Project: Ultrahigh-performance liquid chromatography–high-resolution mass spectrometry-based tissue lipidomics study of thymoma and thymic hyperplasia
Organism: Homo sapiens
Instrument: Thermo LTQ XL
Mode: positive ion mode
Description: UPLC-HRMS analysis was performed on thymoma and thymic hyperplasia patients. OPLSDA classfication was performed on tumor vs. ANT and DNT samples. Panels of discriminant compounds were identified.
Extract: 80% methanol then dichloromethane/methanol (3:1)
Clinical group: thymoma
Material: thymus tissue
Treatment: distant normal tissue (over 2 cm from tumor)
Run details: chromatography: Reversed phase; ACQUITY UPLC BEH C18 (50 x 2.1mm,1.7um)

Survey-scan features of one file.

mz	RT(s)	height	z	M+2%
603.496	617	3.8e3	-	-
429.250	617	3.4e3	-	-
750.588	618	4.7e3	-	-
954.755	618	4.1e3	-	-
790.596	618	3.3e3	-	-
816.571	619	9.4e3	1	-
938.762	619	5.2e3	-	-
965.798	619	5.0e3	-	-
604.516	619	3.5e3	-	-
196.781	620	7.7e3	-	-
790.536	620	7.0e3	1	-
198.666	620	4.6e3	-	-
790.587	620	3.8e3	-	-
628.548	620	3.6e3	-	-
882.501	620	3.3e3	-	-
194.060	621	3.6e3	-	-
605.521	621	3.3e3	-	-
1048.800	621	3.2e3	-	-
605.497	621	3.2e3	-	-
196.778	622	7.9e3	-	-
797.650	622	5.1e3	1	-
812.538	623	1.1e4	-	-
160.096	623	3.2e3	-	-
824.612	624	3.5e3	1	-
198.671	624	3.4e3	-	-
802.629	625	1.4e4	-	-
102.127	625	8.4e3	-	-
813.541	628	4.6e3	-	-
771.634	630	6.7e3	-	-
803.632	630	6.2e3	-	-
829.676	632	3.7e3	-	-
111.091	633	2.2e4	-	-
746.571	633	3.9e3	-	-
196.154	634	6.8e3	-	-
166.086	634	5.0e3	-	-
996.766	634	4.6e3	-	-
284.331	634	3.3e3	-	-
992.815	636	4.4e3	-	-
662.570	636	3.7e3	1	-
735.570	638	5.6e3	-	-
997.768	638	3.5e3	-	-
754.571	639	7.4e3	1	-
634.538	639	4.7e3	1	-
198.669	640	4.2e3	-	-
802.647	640	3.8e3	-	-
784.583	641	4.1e4	-	-
734.567	641	1.4e4	-	-
584.522	641	5.3e3	-	-
796.618	642	3.0e4	1	10
660.554	642	7.1e3	1	-
688.584	642	5.7e3	1	-
480.307	642	4.8e3	-	-
502.290	642	4.1e3	1	-
785.586	645	1.8e4	1	-
772.620	646	5.7e4	1	-
770.603	646	1.7e4	1	-
612.554	646	7.2e3	-	-
196.780	646	6.6e3	-	-
794.566	649	1.6e4	1	12
158.117	649	4.6e3	-	-
876.688	649	3.8e3	1	-
966.784	650	1.0e4	1	-
938.764	650	4.2e3	-	-
116.106	652	8.8e3	-	-
965.782	653	3.5e4	-	-
126.054	654	1.3e4	-	-
118.141	654	3.2e3	-	-
109.075	656	8.1e3	-	-
800.613	659	1.0e4	1	-
902.705	659	8.1e3	1	-
110.201	659	4.7e3	-	-
702.541	660	3.0e4	1	-
196.785	662	5.5e3	-	-
838.630	663	4.0e4	-	-
550.553	663	1.7e4	1	-
1018.825	663	3.6e3	-	-
198.661	663	3.3e3	-	-
790.652	664	4.6e3	-	-
336.007	664	3.2e3	-	-
622.611	665	1.2e4	1	-
595.611	665	5.4e3	1	-
198.657	665	3.2e3	-	-
839.632	666	1.8e4	1	-
732.551	666	5.3e3	1	-
123.055	668	5.7e4	-	-
196.781	669	6.8e3	-	-
941.702	669	3.5e3	1	-
936.747	671	3.4e4	1	18
949.787	673	4.4e3	1	-
1008.758	674	4.8e3	1	-
920.752	675	4.2e3	-	-
640.576	676	1.1e4	1	-
967.717	676	1.1e4	1	-
106.975	676	8.2e3	-	-
110.201	676	6.1e3	-	-
1019.828	676	3.5e3	-	-
760.584	677	6.5e4	1	7
110.090	677	1.4e4	-	-
984.694	677	4.3e3	-	-
615.493	678	1.4e4	1	-
478.290	679	8.2e3	-	-
196.775	679	6.6e3	-	-
736.606	679	6.3e3	-	-
631.467	679	5.1e3	1	-
794.647	679	4.3e3	-	-
983.691	681	7.1e3	-	-
187.126	681	6.0e3	-	-
990.828	684	3.6e3	-	-
641.509	686	1.2e4	1	-
816.668	686	9.8e3	-	-
688.605	686	8.2e3	1	-
704.556	686	4.6e3	-	-
708.575	686	3.1e3	-	-
657.483	688	6.2e3	-	-
196.776	689	6.7e3	-	-
817.671	689	5.4e3	-	-
660.574	689	5.3e3	1	-
734.590	689	3.6e3	-	-
946.768	693	2.7e4	-	-
754.571	693	7.3e3	1	-
949.706	693	3.1e3	-	-
918.735	694	8.1e3	1	-
274.274	695	3.2e4	-	-
638.558	695	8.0e3	-	-
947.771	696	1.5e4	-	-
196.779	696	7.1e3	-	-
1016.809	696	3.8e3	-	-
139.122	697	6.0e3	-	-
762.564	697	4.2e3	-	-
972.784	700	5.0e4	1	-
944.752	700	2.1e4	-	-
196.781	701	7.9e3	-	-
784.579	701	5.2e3	1	-
949.709	701	4.0e3	-	-
730.562	702	4.8e3	-	-
976.804	702	3.2e3	-	-
566.549	703	5.0e4	1	-
198.667	703	3.8e3	-	-
890.703	703	3.3e3	1	-
945.755	705	1.3e4	-	-
611.606	705	1.2e4	1	-
762.639	705	1.1e4	-	-
762.623	705	8.1e3	-	-
948.781	705	7.0e3	-	-
798.588	705	4.8e3	-	-
759.613	706	8.8e3	1	-
198.662	706	4.9e3	-	-
759.680	706	4.1e3	-	-
760.604	706	3.6e3	-	-
829.597	707	5.6e3	-	-
796.582	708	4.8e4	1	-
781.617	708	6.2e3	1	-
788.673	708	4.7e3	-	-
662.569	708	4.6e3	1	-
882.631	708	3.3e3	-	-
974.799	709	1.7e4	1	-
794.634	709	4.4e3	-	-
198.661	710	6.1e3	-	-
760.671	710	3.8e3	-	-
762.641	711	9.1e3	1	-
918.683	711	4.3e3	1	-
197.156	711	3.9e3	-	-
830.601	711	3.1e3	-	-
788.590	712	1.2e4	-	-
810.595	712	1.2e4	1	-
788.577	712	1.1e4	1	-
196.777	712	8.1e3	-	-
788.688	712	6.8e3	1	-
788.550	712	6.6e3	1	-
788.664	712	6.2e3	1	-
833.646	712	5.9e3	-	-
789.597	713	1.1e4	-	-
759.668	713	9.0e3	-	-
759.617	713	8.8e3	-	-
881.629	713	4.9e3	-	-
838.628	714	4.6e3	1	-
812.703	714	3.3e3	-	-
198.668	715	5.3e3	-	-
808.663	715	3.2e3	-	-
834.651	715	3.2e3	-	-
788.584	716	1.7e4	1	-
788.652	716	1.5e4	1	-
158.081	716	5.0e3	-	-
788.561	716	4.8e3	-	-
198.666	716	4.2e3	-	-
788.701	716	3.4e3	-	-
788.568	717	6.6e3	-	-
788.676	717	6.0e3	-	-
794.662	717	3.7e3	-	-
904.581	718	3.8e3	-	-
598.574	719	7.7e3	-	-
792.625	719	4.0e3	-	-
592.564	721	9.2e3	1	-
429.158	721	3.3e3	-	-
785.624	722	3.8e3	-	-
994.752	722	3.3e3	-	-
578.585	723	5.2e3	-	-
273.493	723	5.1e3	-	-
227.164	725	3.7e3	-	-
730.572	728	5.1e3	1	-
599.578	731	3.4e3	-	-
764.636	732	6.1e3	1	-
644.595	732	4.1e3	1	-
814.630	733	6.2e4	1	10
643.632	733	4.0e3	-	-
948.771	734	3.6e3	-	-
120.044	735	3.4e3	-	-
594.580	735	3.3e3	-	-
196.780	738	6.8e3	-	-
198.670	740	3.5e3	-	-
130.158	741	3.2e4	1	-
100.111	741	2.5e4	-	-
143.154	741	9.1e3	-	-
116.081	741	8.8e3	-	-
647.614	741	6.6e3	-	-
116.143	742	4.7e4	-	-
460.267	742	1.0e4	-	-
646.611	744	1.6e4	-	-
250.956	745	1.8e4	-	-
167.012	745	1.4e4	-	-
158.117	745	5.9e3	-	-
198.662	749	4.1e3	-	-
104.106	750	2.8e4	-	-
144.101	750	2.2e4	-	-
172.133	750	9.3e3	-	-
762.619	750	5.2e3	1	-
180.101	750	4.9e3	-	-
791.655	750	4.5e3	-	-
146.173	751	4.1e3	-	-
620.595	752	1.2e4	1	-
124.058	752	3.5e3	-	-
125.107	753	2.7e4	-	-
115.122	753	2.5e4	-	-
302.305	753	1.3e4	-	-
196.779	753	6.0e3	-	-
294.981	753	5.3e3	-	-
720.551	754	5.0e3	1	-
131.117	754	3.5e3	-	-
194.117	755	7.5e3	-	-
139.050	756	4.6e3	-	-
846.678	756	3.2e3	-	-
790.653	757	8.9e3	-	-
325.219	757	5.7e3	-	-
273.493	757	4.9e3	-	-
114.091	759	6.6e3	-	-
611.625	759	4.1e3	-	-
610.622	762	1.2e4	-	-
198.665	762	4.6e3	-	-
971.771	762	3.2e3	-	-
117.102	762	3.1e3	-	-
565.564	763	6.9e3	-	-
605.522	763	4.4e3	-	-
772.582	764	1.1e4	1	-
198.662	764	3.7e3	-	-
794.638	764	3.7e3	-	-
768.548	765	8.2e3	1	-
196.773	766	6.1e3	-	-
756.631	766	5.0e3	1	-
250.971	766	3.2e3	-	-
791.625	767	3.7e3	-	-
129.102	768	3.3e3	-	-
746.536	769	3.3e3	-	-
746.592	771	3.7e3	-	-
605.528	774	3.8e3	-	-
581.595	774	3.5e3	-	-
130.122	775	4.6e3	-	-
125.986	775	4.4e3	-	-
198.666	777	3.8e3	-	-
787.667	777	3.3e3	-	-
954.772	782	3.8e3	1	-
240.180	784	6.5e3	-	-
125.070	784	6.3e3	-	-
173.201	784	4.5e3	-	-
804.645	785	3.5e3	1	-
938.762	786	9.5e3	-	-
172.152	786	3.2e3	-	-
761.650	787	2.2e4	1	11
778.652	787	4.0e3	-	-
196.773	788	6.0e3	-	-
171.185	788	3.4e3	-	-
966.794	790	1.5e4	1	-
799.666	792	3.3e4	1	-
939.766	792	5.6e3	-	-
794.648	792	4.3e3	-	-
844.602	793	5.4e3	1	-
195.122	794	1.9e4	-	-
801.672	796	3.8e3	-	-
273.493	797	4.2e3	-	-
117.146	798	3.3e3	-	-
813.681	800	1.5e4	1	-
780.586	800	3.2e3	-	-
804.667	801	8.4e3	-	-
763.213	801	5.5e3	-	-
831.691	803	1.3e4	1	-
198.660	803	4.1e3	-	-
174.127	805	3.8e3	-	-
818.587	806	1.1e4	1	17
772.619	806	3.9e3	1	-
758.256	806	3.2e3	1	66
786.250	807	2.8e4	1	-
761.238	807	4.0e3	-	-
123.091	808	7.1e3	-	-
324.216	809	4.1e4	-	-
103.122	810	4.6e4	-	-
763.216	810	6.8e3	1	-
198.662	810	4.4e3	-	-
758.244	810	4.0e3	1	-
802.628	810	3.7e3	-	-
825.681	811	3.2e3	-	-
805.673	812	6.1e3	1	-
141.113	818	2.0e4	-	-
724.606	818	5.9e3	-	-
196.769	820	6.8e3	-	-
265.007	822	3.8e3	-	-
330.336	828	3.1e4	-	-
531.348	828	6.2e3	-	-
591.493	828	5.2e3	1	-
614.570	829	2.0e4	1	-
586.538	829	1.4e4	1	-
830.684	830	6.8e3	-	-
100.075	831	6.9e3	-	-
273.493	831	4.5e3	-	-
530.346	833	2.1e4	-	-
782.603	833	5.3e3	1	-
312.362	833	3.2e3	-	-
774.636	835	6.7e4	1	11
690.600	835	9.2e3	1	-
151.096	835	8.2e3	-	-
820.689	835	7.3e3	-	-
950.797	835	4.9e3	-	-
795.607	835	3.4e3	1	-
992.736	835	3.1e3	-	-
792.669	836	3.5e4	1	12
662.569	836	1.7e4	1	-
120.065	836	4.4e3	-	-
762.598	837	1.8e4	1	12
617.509	837	1.2e4	1	-
480.307	837	6.1e3	-	-
971.771	837	4.7e3	-	-
432.236	837	4.1e3	-	-
942.736	837	4.1e3	-	-
665.492	837	3.4e3	-	-
824.657	837	3.2e3	-	-
654.329	837	3.1e3	-	-
764.638	838	3.3e4	1	-
876.682	838	3.2e3	-	-
668.652	839	4.7e3	-	-
790.653	840	3.3e4	1	-
964.778	840	3.0e4	1	-
696.575	840	3.7e3	-	-
818.685	842	6.2e4	1	-
992.810	842	2.6e4	1	-
958.732	842	4.0e3	1	-
158.964	842	3.8e3	-	-
634.611	843	1.2e4	1	-
736.605	843	9.0e3	1	-
643.524	843	8.9e3	1	-
822.679	843	7.4e3	1	-
977.818	843	6.8e3	-	-
850.710	843	6.6e3	1	-
1018.826	843	6.1e3	-	-
111.055	843	5.8e3	-	-
378.999	843	4.0e3	-	-
969.734	843	3.4e3	-	-
430.407	844	1.6e4	-	-
196.770	844	7.7e3	-	-
175.163	844	7.0e3	-	-
374.362	844	6.1e3	-	-
659.499	844	3.9e3	-	-
722.591	844	3.8e3	-	-
1151.813	844	3.7e3	1	-
864.689	844	3.2e3	-	-
704.556	844	3.1e3	-	-
102.130	845	4.8e3	-	-
1044.767	845	3.5e3	-	-
552.570	845	3.3e3	-	-
730.573	846	3.9e4	1	-
1134.784	846	9.2e3	1	21
488.392	846	8.2e3	-	-
146.081	846	3.6e3	-	-
261.065	846	3.2e3	-	-
797.667	846	3.1e3	-	-
517.427	847	6.3e3	-	-
866.706	847	5.1e3	-	-
431.383	847	4.2e3	-	-
760.583	847	3.6e3	-	-
802.653	847	3.3e3	-	-
792.632	847	3.2e3	-	-
402.393	848	4.3e3	-	-
464.371	848	4.1e3	-	-
1015.797	848	3.7e3	-	-
948.784	849	3.0e4	1	21
860.694	849	3.9e3	-	-
573.490	849	3.8e3	-	-
762.620	849	3.7e3	-	-
974.799	850	2.7e4	1	-
1108.768	850	1.7e4	1	25
940.778	850	7.7e3	-	-
892.720	850	7.1e3	-	-
102.129	850	6.6e3	-	-
